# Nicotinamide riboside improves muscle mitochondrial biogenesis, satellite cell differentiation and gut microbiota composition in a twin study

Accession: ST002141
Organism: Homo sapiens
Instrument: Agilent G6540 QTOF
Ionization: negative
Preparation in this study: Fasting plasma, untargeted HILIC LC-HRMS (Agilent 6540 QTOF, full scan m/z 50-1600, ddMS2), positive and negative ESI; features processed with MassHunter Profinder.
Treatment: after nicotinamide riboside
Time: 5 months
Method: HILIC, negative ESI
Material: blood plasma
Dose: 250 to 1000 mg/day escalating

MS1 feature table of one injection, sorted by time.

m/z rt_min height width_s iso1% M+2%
594.996 4.88 9.8e2 6 - -
318.990 4.89 1.1e3 4 - -
474.989 4.89 9.4e2 4 - -
368.986 4.89 9.3e2 10 - -
468.993 4.90 1.2e3 16 - -
336.988 4.90 1.0e3 5 - -
515.004 4.90 9.7e2 4 - -
338.999 4.91 1.0e3 9 - -
622.992 4.92 9.8e2 6 - -
494.989 4.92 9.2e2 4 - -
1033.990 4.93 9.7e2 18 - -
240.992 4.93 9.5e2 5 - -
180.989 4.94 1.0e3 3 - -
683.006 4.94 1.0e3 23 - -
314.990 4.95 1.2e3 18 - -
392.986 4.95 9.3e2 17 - -
256.989 4.96 1.3e3 10 - -
338.993 4.96 1.2e3 10 - -
292.987 4.96 1.0e3 14 - -
496.996 4.96 1.0e3 15 - -
434.993 4.97 1.2e3 10 - -
384.936 4.97 1.1e3 16 - -
502.994 4.97 1.1e3 12 - -
558.996 4.97 9.8e2 18 - -
250.989 4.97 9.7e2 4 - -
518.993 4.98 1.2e3 24 - -
386.996 4.98 1.0e3 10 - -
500.994 4.98 9.8e2 17 - -
532.994 4.99 1.1e3 6 - -
504.994 4.99 1.1e3 12 - -
612.999 4.99 9.5e2 20 - -
206.103 5.00 1.4e3 3 - -
482.994 5.00 1.1e3 22 - -
430.991 5.00 1.0e3 25 - -
534.992 5.00 1.0e3 5 - -
428.994 5.00 9.6e2 28 - -
761.003 5.00 9.4e2 21 - -
382.996 5.00 9.4e2 9 - -
307.001 5.01 1.2e3 4 - -
487.004 5.01 1.0e3 10 - -
362.990 5.01 1.0e3 8 - -
416.992 5.01 1.0e3 10 - -
642.999 5.01 1.0e3 39 - -
665.002 5.01 9.5e2 17 - -
348.993 5.01 9.2e2 7 - -
394.983 5.02 1.4e3 28 - -
561.000 5.02 1.2e3 16 - -
636.999 5.02 1.1e3 21 - -
534.999 5.02 1.1e3 6 - -
250.995 5.02 1.1e3 8 - -
598.998 5.02 1.1e3 15 - -
679.000 5.02 1.1e3 17 - -
402.996 5.02 1.1e3 6 - -
258.999 5.02 1.0e3 9 - -
384.990 5.02 1.0e3 10 - -
446.997 5.02 1.0e3 26 - -
687.001 5.02 9.8e2 18 - -
655.000 5.02 9.5e2 24 - -
747.001 5.02 9.5e2 32 - -
851.005 5.02 9.3e2 28 - -
607.005 5.02 9.3e2 9 - -
478.994 5.02 9.2e2 4 - -
536.999 5.03 1.2e3 11 - -
722.996 5.03 1.1e3 38 - -
296.999 5.03 9.8e2 5 - -
556.997 5.03 9.6e2 15 - -
506.995 5.03 9.3e2 16 - -
576.993 5.03 9.3e2 9 - -
615.001 5.03 9.2e2 19 - -
471.000 5.04 1.2e3 7 - -
438.993 5.04 1.1e3 21 - -
338.994 5.04 1.1e3 15 - -
426.986 5.04 1.0e3 6 - -
380.985 5.04 1.0e3 5 - -
396.993 5.04 9.7e2 5 - -
316.990 5.04 9.4e2 8 - -
256.987 5.05 1.2e3 9 - -
544.984 5.05 1.1e3 4 - -
464.997 5.05 1.1e3 34 - -
476.991 5.05 1.1e3 37 - -
454.998 5.05 9.8e2 17 - -
520.910 5.05 9.5e2 6 - -
514.999 5.05 9.4e2 9 - -
298.996 5.06 1.4e3 13 - -
334.997 5.06 1.1e3 4 - -
566.998 5.07 1.2e3 21 - -
312.991 5.07 1.1e3 28 - -
663.010 5.07 9.6e2 12 - -
418.990 5.08 1.2e3 5 - -
354.988 5.08 1.2e3 9 - -
564.995 5.09 1.2e3 4 - -
368.988 5.09 1.0e3 6 - -
482.998 5.11 9.7e2 12 - -
864.999 5.11 9.7e2 7 - -
318.986 5.13 1.3e3 6 - -
693.003 5.13 9.3e2 9 - -
472.999 5.14 1.3e3 48 - -
370.994 5.14 1.2e3 18 - -
396.993 5.14 1.1e3 16 - -
538.995 5.14 1.0e3 17 - -
604.999 5.15 1.1e3 31 - -
592.997 5.15 1.0e3 24 - -
599.002 5.15 9.9e2 36 - -
480.995 5.16 1.3e3 26 - -
450.994 5.16 1.3e3 32 - -
681.000 5.16 1.0e3 31 - -
500.995 5.17 1.4e3 11 - -
226.995 5.17 1.4e3 4 - -
424.990 5.17 1.2e3 19 - -
296.995 5.17 1.1e3 10 - -
563.002 5.17 1.1e3 10 - -
767.003 5.17 9.1e2 24 - -
572.997 5.18 1.4e3 15 - -
388.989 5.18 1.2e3 5 - -
527.001 5.18 1.1e3 4 - -
584.999 5.18 9.5e2 24 - -
415.002 5.18 9.4e2 3 - -
398.994 5.19 1.2e3 20 - -
540.990 5.19 1.2e3 11 - -
430.991 5.19 1.2e3 12 - -
604.993 5.19 1.0e3 5 - -
302.991 5.19 1.0e3 18 - -
532.995 5.19 9.4e2 12 - -
798.998 5.19 9.4e2 26 - -
218.989 5.20 1.4e3 32 - -
544.991 5.20 1.2e3 18 - -
549.001 5.20 1.1e3 11 - -
403.000 5.20 1.1e3 10 - -
292.987 5.20 9.9e2 12 - -
212.996 5.20 9.5e2 6 - -
619.000 5.20 9.2e2 17 - -
456.995 5.21 1.2e3 31 - -
332.997 5.21 1.2e3 16 - -
113.025 5.21 1.2e3 5 - -
508.994 5.21 1.0e3 18 - -
697.004 5.21 9.7e2 22 - -
726.997 5.21 9.3e2 39 - -
761.006 5.21 9.2e2 11 - -
314.990 5.22 1.3e3 7 - -
306.994 5.22 1.1e3 14 - -
470.994 5.22 1.1e3 6 - -
637.004 5.22 1.1e3 19 - -
462.997 5.22 1.1e3 6 - -
597.000 5.22 1.1e3 13 - -
622.995 5.22 9.3e2 17 - -
412.998 5.22 9.2e2 8 - -
490.994 5.23 1.3e3 22 - -
118.992 5.23 1.2e3 32 - -
505.002 5.23 1.2e3 16 - -
426.992 5.23 1.2e3 8 - -
450.997 5.23 1.0e3 4 - -
298.991 5.23 1.0e3 5 - -
404.993 5.23 9.9e2 32 - -
180.989 5.24 1.4e3 20 - -
330.988 5.24 1.2e3 9 - -
370.992 5.24 1.0e3 5 - -
485.001 5.24 1.0e3 5 - -
542.994 5.24 9.5e2 20 - -
704.992 5.24 9.3e2 10 - -
254.989 5.24 9.2e2 21 - -
284.996 5.24 9.1e2 8 - -
498.998 5.25 1.2e3 49 - -
342.990 5.25 1.1e3 20 - -
320.994 5.25 1.1e3 20 - -
452.996 5.25 1.1e3 32 - -
286.994 5.25 1.1e3 18 - -
582.999 5.25 1.1e3 76 - -
388.996 5.25 1.1e3 34 - -
360.130 5.25 1.1e3 2 - -
493.000 5.25 1.0e3 7 - -
689.006 5.25 1.0e3 17 - -
204.991 5.25 1.0e3 12 - -
654.997 5.25 1.0e3 18 - -
506.998 5.25 1.0e3 22 - -
725.006 5.25 9.8e2 15 - -
478.995 5.25 9.8e2 15 - -
418.996 5.26 1.4e3 10 - -
300.993 5.26 1.3e3 46 - -
709.006 5.26 1.2e3 17 - -
458.992 5.26 1.2e3 53 - -
494.982 5.26 1.2e3 10 - -
536.993 5.26 1.2e3 3 - -
402.993 5.26 1.2e3 21 - -
336.991 5.26 1.2e3 25 - -
291.000 5.26 1.1e3 5 - -
554.999 5.26 1.1e3 46 - -
664.999 5.26 1.1e3 39 - -
366.997 5.26 1.0e3 15 - -
594.983 5.26 1.0e3 11 - -
732.995 5.26 9.8e2 17 47 -
576.999 5.26 9.6e2 15 - -
130.993 5.27 1.3e3 26 - -
266.991 5.27 1.1e3 20 - -
192.990 5.27 1.1e3 24 - -
620.996 5.27 1.0e3 39 - -
566.996 5.27 1.0e3 32 - -
362.991 5.27 1.0e3 13 - -
354.993 5.27 9.8e2 9 - -
646.999 5.27 9.7e2 59 - -
556.994 5.27 9.2e2 11 - -
392.993 5.27 9.1e2 14 - -
306.999 5.28 1.4e3 12 - -
550.998 5.28 1.1e3 30 - -
515.000 5.28 1.1e3 31 - -
373.001 5.28 1.1e3 14 - -
572.995 5.28 1.1e3 21 - -
739.002 5.28 1.1e3 31 - -
669.000 5.28 1.0e3 47 - -
526.993 5.28 9.8e2 7 - -
310.992 5.28 9.7e2 6 - -
280.985 5.29 1.5e3 16 - -
250.995 5.29 1.3e3 13 - -
386.991 5.29 1.3e3 43 - -
339.001 5.29 1.3e3 12 - -
468.993 5.29 1.3e3 13 - -
488.993 5.29 1.2e3 54 - -
667.000 5.29 1.1e3 11 - -
568.994 5.29 1.0e3 8 - -
298.994 5.29 1.0e3 13 - -
780.998 5.29 9.1e2 28 - -
394.984 5.30 1.5e3 11 - -
530.988 5.30 1.4e3 6 - -
440.997 5.30 1.3e3 41 - -
532.998 5.30 1.2e3 13 - -
430.993 5.30 1.2e3 18 - -
416.997 5.30 1.2e3 42 - -
578.999 5.30 1.1e3 47 - -
168.990 5.30 9.8e2 12 - -
558.995 5.30 9.7e2 19 - -
415.001 5.30 9.5e2 6 - -
611.002 5.30 9.3e2 17 - -
749.004 5.30 9.3e2 17 - -
649.004 5.30 9.3e2 25 - -
352.990 5.30 9.2e2 9 - -
368.991 5.31 1.3e3 11 - -
348.994 5.31 1.1e3 12 - -
635.000 5.31 1.1e3 42 - -
516.998 5.31 1.0e3 45 - -
819.001 5.31 9.5e2 34 - -
623.003 5.33 1.1e3 7 - -
529.000 5.33 1.0e3 15 - -
672.999 5.33 1.0e3 48 - -
729.007 5.33 9.6e2 17 - -
699.006 5.33 9.5e2 12 - -
107.035 5.33 9.2e2 11 - -
773.001 5.33 9.1e2 45 - -
306.997 5.34 1.4e3 12 - -
258.997 5.34 1.3e3 4 - -
485.001 5.34 1.3e3 8 - -
372.991 5.34 1.3e3 8 - -
508.997 5.34 1.2e3 13 - -
450.993 5.34 1.2e3 13 - -
404.998 5.34 1.2e3 13 - -
625.004 5.34 1.1e3 6 - -
671.000 5.34 9.6e2 57 - -
574.996 5.34 9.4e2 34 - -
500.994 5.35 1.3e3 18 - -
422.999 5.35 1.3e3 67 - -
274.994 5.35 1.2e3 29 - -
262.993 5.35 1.2e3 26 - -
444.985 5.35 1.2e3 10 - -
470.995 5.35 1.2e3 13 - -
680.993 5.35 1.1e3 18 - -
602.998 5.35 1.1e3 48 - -
314.993 5.35 1.1e3 13 - -
484.992 5.35 1.1e3 9 - -
544.985 5.35 1.1e3 4 - -
209.003 5.35 1.0e3 13 - -
586.998 5.35 1.0e3 11 - -
594.987 5.35 1.0e3 6 - -
444.979 5.36 1.5e3 12 - -
325.056 5.36 1.5e3 18 - -
304.988 5.36 1.5e3 12 - -
94.995 5.36 1.4e3 13 - -
382.999 5.36 1.1e3 21 - -
318.994 5.36 1.1e3 4 - -
438.995 5.37 1.3e3 44 - -
548.994 5.37 1.2e3 5 - -
480.999 5.37 1.2e3 6 - -
486.997 5.37 1.2e3 5 - -
494.987 5.37 1.1e3 16 - -
482.998 5.37 9.9e2 13 - -
630.996 5.37 9.8e2 26 - -
446.990 5.37 9.7e2 16 - -
502.995 5.38 1.4e3 24 - -
420.998 5.38 1.3e3 35 - -
292.985 5.38 1.1e3 14 - -
677.000 5.38 9.6e2 28 - -
597.006 5.38 9.5e2 6 - -
594.978 5.39 1.1e3 10 - -
617.000 5.39 1.1e3 15 - -
272.995 5.39 1.0e3 11 - -
601.000 5.39 1.0e3 21 - -
641.000 5.39 9.9e2 23 - -
380.994 5.39 9.8e2 7 - -
562.998 5.39 9.8e2 17 - -
424.993 5.39 9.7e2 6 - -
228.991 5.39 9.5e2 26 - -
398.998 5.39 9.4e2 26 - -
61.988 5.40 1.4e3 15 - -
394.982 5.40 1.3e3 12 - -
552.998 5.40 1.3e3 40 - -
242.987 5.40 1.2e3 6 - -
426.990 5.40 1.0e3 20 - -
663.005 5.40 9.9e2 14 - -
400.993 5.41 1.2e3 9 - -
354.992 5.41 1.2e3 18 - -
302.988 5.41 9.8e2 6 - -
651.004 5.41 9.1e2 6 - -
71.014 5.42 1.3e3 13 - -
180.988 5.42 1.2e3 9 - -
1033.994 5.42 1.2e3 23 - -
176.998 5.42 1.2e3 4 - -
316.989 5.42 1.0e3 22 - -
254.991 5.42 9.8e2 9 - -
295.054 5.42 9.2e2 16 - -
468.994 5.43 1.3e3 20 - -
318.989 5.43 1.1e3 12 - -
240.992 5.43 1.0e3 5 - -
352.996 5.43 1.0e3 9 - -
530.996 5.43 9.8e2 37 - -
132.868 5.43 9.4e2 37 - -
569.001 5.43 9.4e2 4 - -
626.999 5.43 9.3e2 15 - -
324.992 5.44 1.5e3 26 - -
59.014 5.44 1.3e3 13 - -
101.024 5.44 1.2e3 15 - -
384.995 5.44 1.2e3 32 - -
291.003 5.44 1.2e3 12 - -
389.001 5.44 1.1e3 8 - -
454.998 5.44 1.1e3 18 - -
370.998 5.44 1.0e3 12 - -
284.997 5.44 1.0e3 9 - -
769.008 5.44 1.0e3 20 - -
384.935 5.44 9.8e2 11 - -
549.002 5.44 9.6e2 23 - -
212.979 5.44 9.6e2 4 - -
432.996 5.45 1.2e3 39 - -
524.994 5.45 1.2e3 24 - -
480.990 5.45 1.2e3 5 - -
452.996 5.45 1.1e3 10 - -
372.991 5.45 1.1e3 9 - -
242.990 5.45 1.0e3 15 - -
388.995 5.45 9.6e2 25 - -
694.978 5.45 9.2e2 10 - -
368.996 5.46 1.2e3 5 - -
526.993 5.46 1.0e3 13 - -
450.999 5.46 9.5e2 5 - -
466.995 5.46 9.4e2 19 - -
440.996 5.47 1.3e3 12 - -
434.997 5.47 1.2e3 34 - -
775.009 5.47 9.6e2 12 - -
180.973 5.47 9.4e2 7 - -
452.992 5.47 9.3e2 6 - -
508.993 5.47 9.3e2 34 - -
406.992 5.50 1.4e3 56 - -
306.999 5.50 1.3e3 5 - -
259.980 5.51 1.3e3 3 - -
565.000 5.51 1.2e3 35 - -
312.989 5.51 1.2e3 6 - -
418.002 5.51 1.2e3 4 - -
580.999 5.51 1.0e3 29 - -
576.998 5.51 1.0e3 12 - -
632.994 5.51 9.7e2 8 - -
456.995 5.52 1.2e3 6 - -
542.996 5.53 1.1e3 15 - -
685.001 5.53 9.4e2 37 - -
456.993 5.54 1.0e3 20 - -
597.004 5.54 9.7e2 4 - -
540.993 5.55 9.8e2 14 - -
250.994 5.55 9.4e2 10 - -
394.989 5.57 9.8e2 4 - -
486.994 5.58 9.6e2 9 - -
482.992 5.61 1.0e3 4 - -
392.993 5.61 9.9e2 7 - -
484.997 5.61 9.2e2 13 - -
604.997 5.62 9.6e2 27 - -
588.900 5.63 1.4e3 2 - -
340.998 5.63 1.2e3 12 - -
450.991 5.65 1.1e3 6 - -
306.999 5.65 1.0e3 6 - -
470.999 5.65 9.2e2 10 - -
344.987 5.66 1.3e3 8 - -
394.987 5.66 1.1e3 10 - -
474.995 5.66 1.0e3 4 - -
544.996 5.66 9.6e2 10 - -
368.993 5.67 1.1e3 47 - -
448.998 5.67 1.0e3 30 - -
322.992 5.67 9.3e2 11 - -
462.994 5.68 9.5e2 12 - -
444.991 5.69 1.1e3 21 - -
256.986 5.69 1.1e3 15 - -
758.997 5.69 9.3e2 6 - -
440.994 5.70 1.2e3 30 - -
500.991 5.70 1.1e3 10 - -
594.996 5.70 1.1e3 15 - -
482.998 5.70 1.0e3 8 - -
508.988 5.70 1.0e3 4 - -
652.999 5.70 9.4e2 32 - -
366.995 5.70 9.4e2 18 - -
